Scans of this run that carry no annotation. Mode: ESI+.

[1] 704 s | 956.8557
mz 599.502 abund 38
mz 601.517 abund 72
mz 603.530 abund 21
mz 605.548 abund 18
mz 606.553 abund 16
mz 607.558 abund 22
mz 627.531 abund 10
mz 629.551 abund 45
mz 631.566 abund 21
mz 654.549 abund 13
mz 655.562 abund 35
mz 656.571 abund 20
mz 657.578 abund 118
mz 659.595 abund 145
mz 683.592 abund 12
mz 921.819 abund 11
mz 939.833 abund 87
mz 956.859 abund 999

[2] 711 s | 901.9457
mz 599.500 abund 39
mz 600.506 abund 83
mz 601.517 abund 499
mz 602.522 abund 999
mz 603.533 abund 323
mz 604.537 abund 597
mz 866.764 abund 30
mz 884.775 abund 224

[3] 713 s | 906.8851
mz 577.518 abund 124
mz 579.531 abund 46
mz 603.533 abund 68
mz 604.537 abund 214
mz 605.548 abund 999
mz 606.553 abund 304
mz 607.561 abund 675
mz 608.568 abund 33
mz 609.571 abund 35
mz 632.568 abund 21
mz 633.579 abund 174
mz 889.814 abund 30
mz 903.958 abund 26

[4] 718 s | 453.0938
mz 217.017 abund 274
mz 259.065 abund 999
mz 453.094 abund 324

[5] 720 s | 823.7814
mz 521.457 abund 50
mz 522.460 abund 43
mz 523.472 abund 335
mz 524.476 abund 507
mz 543.443 abund 28
mz 548.464 abund 39
mz 549.487 abund 560
mz 550.491 abund 999
mz 551.507 abund 175
mz 552.508 abund 187
mz 577.517 abund 247
mz 578.521 abund 809
mz 580.530 abund 38
mz 606.547 abund 56
mz 806.734 abund 37
mz 821.066 abund 48

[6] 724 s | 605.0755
mz 217.018 abund 999
mz 411.046 abund 859
mz 587.052 abund 33
mz 605.072 abund 107

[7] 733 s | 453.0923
mz 217.018 abund 324
mz 259.065 abund 999
mz 453.094 abund 220

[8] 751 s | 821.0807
mz 217.018 abund 58
mz 239.000 abund 285
mz 393.036 abund 437
mz 433.028 abund 490
mz 450.979 abund 77
mz 519.441 abund 49
mz 521.455 abund 404
mz 523.472 abund 819
mz 547.472 abund 999
mz 549.487 abund 193
mz 575.503 abund 990
mz 577.519 abund 60
mz 603.534 abund 279
mz 609.047 abund 464
mz 626.996 abund 648
mz 627.055 abund 290
mz 803.070 abund 469
mz 821.076 abund 131

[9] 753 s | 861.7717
mz 59.065 abund 17
mz 561.487 abund 54
mz 562.492 abund 103
mz 563.503 abund 61
mz 564.506 abund 107
mz 575.504 abund 25
mz 576.509 abund 32
mz 577.520 abund 17
mz 579.512 abund 13
mz 581.504 abund 13
mz 588.508 abund 25
mz 601.524 abund 23
mz 602.522 abund 114
mz 605.546 abund 14
mz 721.476 abund 19
mz 844.736 abund 21
mz 859.033 abund 18
mz 861.767 abund 999

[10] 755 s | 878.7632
mz 575.504 abund 38
mz 576.508 abund 89
mz 577.518 abund 853
mz 578.522 abund 452
mz 579.530 abund 999
mz 580.538 abund 57
mz 581.540 abund 70
mz 598.490 abund 75
mz 603.530 abund 81
mz 604.535 abund 321
mz 605.547 abund 943
mz 622.487 abund 47

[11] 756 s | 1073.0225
mz 549.487 abund 16
mz 575.506 abund 7
mz 577.519 abund 98
mz 603.534 abund 57
mz 605.551 abund 9
mz 684.949 abund 5
mz 687.629 abund 6
mz 771.728 abund 19
mz 773.734 abund 235
mz 775.754 abund 18
mz 799.753 abund 130
mz 801.773 abund 6
mz 827.782 abund 14
mz 878.730 abund 16
mz 878.982 abund 10
mz 1055.989 abund 16
mz 1069.609 abund 9
mz 1073.020 abund 999

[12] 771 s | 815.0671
mz 324.907 abund 42
mz 427.011 abund 549
mz 445.021 abund 41
mz 603.029 abund 999
mz 621.039 abund 970
mz 797.058 abund 673
mz 815.068 abund 450

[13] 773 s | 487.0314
mz 146.873 abund 65
mz 148.889 abund 45
mz 232.982 abund 212
mz 324.907 abund 234
mz 340.909 abund 24
mz 361.034 abund 24
mz 366.959 abund 39
mz 427.012 abund 999
mz 445.025 abund 82
mz 468.941 abund 28
mz 487.032 abund 237

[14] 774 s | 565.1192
mz 116.969 abund 33
mz 195.036 abund 277
mz 268.950 abund 34
mz 310.996 abund 65
mz 329.008 abund 160
mz 353.044 abund 31
mz 371.055 abund 999

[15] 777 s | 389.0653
mz 116.969 abund 313
mz 134.979 abund 56
mz 152.990 abund 27
mz 195.037 abund 999
mz 371.054 abund 165
mz 389.065 abund 59

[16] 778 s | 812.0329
mz 441.988 abund 115
mz 515.895 abund 47
mz 575.953 abund 42
mz 616.057 abund 21
mz 618.004 abund 999
mz 812.035 abund 271

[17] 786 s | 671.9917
mz 195.034 abund 34
mz 339.881 abund 87
mz 371.871 abund 43
mz 441.987 abund 999
mz 459.988 abund 21
mz 477.963 abund 170
mz 618.003 abund 700
mz 636.012 abund 417
mz 671.991 abund 330

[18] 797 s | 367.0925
mz 59.064 abund 698
mz 84.083 abund 32
mz 101.106 abund 21
mz 116.965 abund 52
mz 127.089 abund 31
mz 173.078 abund 82
mz 195.038 abund 184
mz 232.986 abund 90
mz 306.949 abund 61
mz 306.993 abund 61
mz 307.930 abund 36
mz 308.063 abund 36
mz 308.139 abund 49
mz 309.042 abund 999
mz 325.157 abund 37
mz 340.083 abund 179
mz 348.965 abund 65
mz 367.092 abund 538

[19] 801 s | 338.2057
mz 84.083 abund 121
mz 116.969 abund 372
mz 127.090 abund 100
mz 142.091 abund 21
mz 144.104 abund 191
mz 144.118 abund 106
mz 152.884 abund 66
mz 167.083 abund 23
mz 195.038 abund 999
mz 209.127 abund 26
mz 236.975 abund 394
mz 237.082 abund 109
mz 254.188 abund 28
mz 278.031 abund 177
mz 280.099 abund 59
mz 296.165 abund 243
mz 296.199 abund 152

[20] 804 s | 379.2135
mz 57.074 abund 33
mz 71.088 abund 30
mz 101.060 abund 77
mz 113.134 abund 51
mz 116.967 abund 36
mz 119.072 abund 57
mz 149.024 abund 999
mz 195.036 abund 227
mz 214.954 abund 168
mz 236.132 abund 22
mz 236.975 abund 22
mz 249.074 abund 38
mz 249.083 abund 38
mz 256.999 abund 77
mz 261.149 abund 46
mz 296.159 abund 49
mz 318.978 abund 26
mz 379.218 abund 419

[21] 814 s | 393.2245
mz 71.091 abund 40
mz 113.132 abund 37
mz 115.076 abund 55
mz 116.969 abund 130
mz 149.024 abund 999
mz 167.034 abund 64
mz 195.036 abund 387
mz 196.041 abund 48
mz 199.146 abund 64
mz 217.017 abund 89
mz 232.985 abund 72
mz 279.160 abund 75
mz 293.006 abund 81
mz 310.976 abund 45
mz 314.984 abund 46
mz 374.936 abund 42
mz 376.262 abund 83
mz 393.223 abund 430

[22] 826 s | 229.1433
mz 59.063 abund 107
mz 85.042 abund 43
mz 97.996 abund 92
mz 127.087 abund 366
mz 127.953 abund 79
mz 128.070 abund 131
mz 128.088 abund 52
mz 151.075 abund 28
mz 169.133 abund 30
mz 170.098 abund 60
mz 187.110 abund 95
mz 187.146 abund 999
mz 229.145 abund 70

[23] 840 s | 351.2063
mz 84.081 abund 96
mz 85.042 abund 21
mz 116.969 abund 50
mz 127.089 abund 163
mz 148.889 abund 71
mz 155.083 abund 29
mz 195.033 abund 283
mz 197.128 abund 114
mz 230.898 abund 35
mz 230.964 abund 53
mz 232.984 abund 265
mz 272.906 abund 134
mz 293.000 abund 79
mz 309.155 abund 82
mz 309.192 abund 41
mz 332.923 abund 21
mz 332.971 abund 42
mz 351.203 abund 999

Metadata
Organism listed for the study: Homo sapiens/Rattus norvegicus
Method: QTOF positive mode
Study: Metabolomics Workbench ST000661 - GNPS - CHOICE clinical weight loss study
